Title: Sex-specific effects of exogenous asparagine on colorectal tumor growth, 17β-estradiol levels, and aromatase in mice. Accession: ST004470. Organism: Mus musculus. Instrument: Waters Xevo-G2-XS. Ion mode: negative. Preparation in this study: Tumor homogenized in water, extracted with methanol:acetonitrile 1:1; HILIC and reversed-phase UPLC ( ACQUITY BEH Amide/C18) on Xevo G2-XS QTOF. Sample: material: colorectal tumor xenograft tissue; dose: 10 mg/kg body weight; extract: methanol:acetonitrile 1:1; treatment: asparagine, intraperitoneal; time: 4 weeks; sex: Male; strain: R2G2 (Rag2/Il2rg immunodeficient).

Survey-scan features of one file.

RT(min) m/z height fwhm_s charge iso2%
0.41 237.114 2.9e3 4 - -
0.41 558.257 2.6e3 2 - -
0.41 269.136 2.4e3 3 - -
0.41 939.589 2.3e3 2 1 -
0.41 294.979 2.3e3 2 - -
0.41 343.026 2.1e3 2 - -
0.41 541.266 1.9e3 3 - -
0.41 549.278 1.5e3 3 - -
0.41 739.434 1.1e3 2 - -
0.41 961.569 1.0e3 2 - -
0.41 819.507 9.4e2 3 - -
0.42 242.010 9.6e3 3 - -
0.42 479.282 6.5e3 3 - -
0.42 367.224 5.6e3 3 - -
0.42 281.244 4.0e3 2 - -
0.42 283.260 2.5e3 2 - -
0.42 453.287 2.2e3 3 1 -
0.42 439.271 2.1e3 3 - -
0.42 162.054 2.0e3 4 - -
0.42 367.049 1.2e3 5 - -
0.42 251.128 1.2e3 3 - -
0.42 435.201 9.0e2 3 - -
0.42 241.141 8.4e3 3 1 -
0.42 411.240 3.0e3 3 1 -
0.42 188.001 2.7e3 3 - -
0.42 654.297 1.9e3 3 - -
0.42 247.027 1.4e3 5 - -
0.42 375.018 1.1e3 2 - -
0.42 420.999 1.0e3 3 - -
0.42 338.040 1.0e3 5 - -
0.42 683.227 9.9e2 2 - -
0.42 255.102 9.8e2 2 - -
0.43 813.480 3.5e3 3 1 27
0.43 805.506 3.3e3 3 1 -
0.43 424.172 3.1e3 2 - -
0.43 323.999 2.0e3 3 - -
0.43 827.490 1.9e3 3 1 -
0.43 669.296 1.8e3 3 - -
0.43 252.073 1.6e3 4 - -
0.43 459.228 1.6e3 3 - -
0.43 627.335 1.1e3 3 - -
0.43 469.283 8.9e3 3 1 -
0.43 407.184 4.1e3 3 1 -
0.43 507.311 2.6e3 3 1 -
0.43 495.313 1.8e3 4 1 80
0.43 437.217 1.2e3 3 - -
0.43 521.161 1.2e3 3 - -
0.43 591.334 1.2e3 3 - -
0.43 556.032 9.1e2 2 - -
0.44 481.297 8.2e3 3 1 24
0.44 687.370 6.2e3 3 1 -
0.44 791.493 4.1e3 3 1 25
0.44 679.399 3.4e3 3 1 -
0.44 410.160 2.8e3 4 - -
0.44 431.225 2.7e3 3 1 -
0.44 800.463 1.8e3 3 1 -
0.44 538.190 1.5e3 2 - -
0.44 738.499 1.5e3 3 1 -
0.44 359.141 1.5e3 3 - -
0.44 700.294 1.5e3 3 - -
0.44 205.009 1.3e3 4 - -
0.44 576.147 1.3e3 2 - -
0.44 703.345 1.2e3 3 1 -
0.44 613.314 1.2e3 3 - -
0.44 599.305 1.2e3 3 - -
0.44 605.349 1.1e3 3 - -
0.44 702.385 8.8e2 2 - -
0.44 393.170 5.8e3 3 1 -
0.44 560.172 5.0e3 3 1 -
0.44 327.510 3.3e3 2 - -
0.44 574.188 2.7e3 2 1 -
0.44 740.519 2.3e3 3 1 -
0.44 689.325 2.1e3 2 1 29
0.44 327.373 1.9e3 1 - -
0.44 446.990 1.9e3 2 - -
0.44 455.269 1.3e3 3 - -
0.44 132.042 1.2e3 3 - -
0.44 613.323 1.1e3 2 - -
0.44 373.158 1.0e3 3 - -
0.44 501.309 9.3e2 3 - -
0.44 476.977 9.2e2 2 - -
0.45 546.157 5.7e3 2 1 16
0.45 403.193 5.2e3 3 1 -
0.45 277.142 4.8e3 3 - -
0.45 777.477 3.5e3 3 1 22
0.45 675.316 2.8e3 2 1 26
0.45 349.204 2.6e3 2 - -
0.45 785.452 2.1e3 2 1 -
0.45 345.128 1.6e3 3 - -
0.45 225.057 1.4e3 4 - -
0.45 712.484 1.4e3 4 - -
0.45 562.132 1.4e3 2 - -
0.45 392.975 1.3e3 4 - -
0.45 499.295 1.1e3 3 - -
0.45 389.176 1.1e3 3 - -
0.45 507.150 1.1e3 2 - -
0.45 582.227 1.1e3 2 - -
0.45 695.411 9.8e2 2 1 -
0.45 197.026 5.8e3 3 1 -
0.45 119.049 5.4e3 3 - -
0.45 513.309 5.0e3 3 1 -
0.45 170.003 1.4e3 3 - -
0.45 681.390 1.1e3 1 - -
0.45 662.304 1.1e3 2 - -
0.45 524.174 1.0e3 2 - -
0.45 648.326 8.8e2 1 - -
0.45 411.093 8.7e2 2 - -
0.46 609.325 8.6e3 2 1 14
0.46 252.980 7.3e3 2 - -
0.46 631.309 6.8e3 2 1 -
0.46 239.995 6.4e3 3 - -
0.46 254.977 5.2e3 5 - -
0.46 160.038 2.9e3 3 - -
0.46 342.977 2.0e3 4 - -
0.46 617.291 1.7e3 2 - -
0.46 595.312 1.6e3 2 - -
0.46 763.465 1.2e3 2 - -
0.46 301.151 9.0e2 2 - -
0.46 577.320 8.8e2 4 - -
0.46 315.135 8.7e3 3 1 -
0.46 144.990 6.6e3 4 - -
0.46 379.153 5.5e3 3 1 -
0.46 292.980 5.2e3 4 - -
0.46 281.141 3.5e3 3 - -
0.46 396.145 2.9e3 3 - -
0.46 365.138 2.3e3 2 - -
0.46 532.144 2.0e3 2 1 -
0.46 347.126 9.6e2 3 - -
0.47 217.014 3.7e3 3 - -
0.47 557.335 2.0e3 2 - -
0.47 391.251 1.9e3 3 - -
0.47 426.979 1.3e3 3 - -
0.47 305.817 1.2e3 4 - -
0.47 979.485 9.8e2 2 - -
0.47 294.981 8.6e3 3 - -
0.47 203.000 6.1e3 3 - -
0.47 529.303 4.1e3 2 1 -
0.47 1165.899 3.7e3 2 1 82
0.47 1191.915 3.7e3 2 1 -
0.47 1193.930 3.6e3 2 1 62
0.47 1179.915 3.3e3 2 1 -
0.47 1177.901 2.8e3 2 - -
0.47 363.218 2.7e3 3 - -
0.47 1181.928 2.7e3 2 1 -
0.47 821.538 2.4e3 3 - -
0.47 1190.904 1.8e3 2 - -
0.47 376.984 1.7e3 3 - -
0.47 1163.886 1.5e3 1 - -
0.47 1175.883 1.5e3 1 - -
0.47 1139.886 1.4e3 1 - -
0.48 295.136 9.5e3 3 1 -
0.48 242.985 7.3e3 2 - -
0.48 1153.905 2.7e3 2 1 -
0.48 236.093 2.7e3 4 - -
0.48 795.524 2.0e3 3 1 -
0.48 793.508 1.4e3 3 - -
0.48 1141.901 1.3e3 2 - -
0.48 1152.883 1.2e3 2 - -
0.48 767.494 1.1e3 2 - -
0.48 1170.935 9.2e2 2 - -
0.48 825.101 6.2e3 3 1 30
0.48 931.703 4.2e3 2 1 -
0.48 929.689 3.8e3 2 1 -
0.48 839.121 3.6e3 2 1 32
0.48 917.691 3.6e3 2 1 64
0.48 943.701 3.2e3 2 1 -
0.48 207.101 2.9e3 3 - -
0.48 945.722 2.9e3 2 1 56
0.48 335.185 2.7e3 3 - -
0.48 497.292 2.7e3 3 - -
0.48 905.688 2.5e3 3 1 -
0.48 955.698 2.1e3 2 1 -
0.48 1013.100 2.1e3 3 1 43
0.48 959.731 1.8e3 3 1 -
0.48 279.992 1.8e3 5 - -
0.48 927.666 1.8e3 2 - -
0.48 405.267 1.7e3 3 - -
0.48 969.728 1.3e3 2 - -
0.48 1175.774 1.2e3 2 - -
0.48 835.524 1.2e3 2 - -
0.48 971.732 1.0e3 1 - -
0.48 838.081 9.8e2 1 - -
0.49 855.095 4.1e3 3 1 68
0.49 170.983 3.4e3 4 - -
0.49 244.101 3.2e3 3 - -
0.49 715.548 3.1e3 4 - -
0.49 797.109 2.8e3 2 - -
0.49 842.092 2.6e3 4 1 45
0.49 903.668 2.4e3 3 1 -
0.49 196.009 2.3e3 4 - -
0.49 957.713 1.7e3 3 1 -
0.49 671.069 1.7e3 2 - -
0.49 669.083 1.6e3 3 - -
0.49 891.671 1.6e3 3 - -
0.49 758.057 1.6e3 1 - -
0.49 889.657 1.5e3 2 - -
0.49 915.066 1.4e3 2 - -
0.49 326.986 1.4e3 3 - -
0.49 773.093 1.2e3 2 - -
0.49 799.106 1.1e3 2 - -
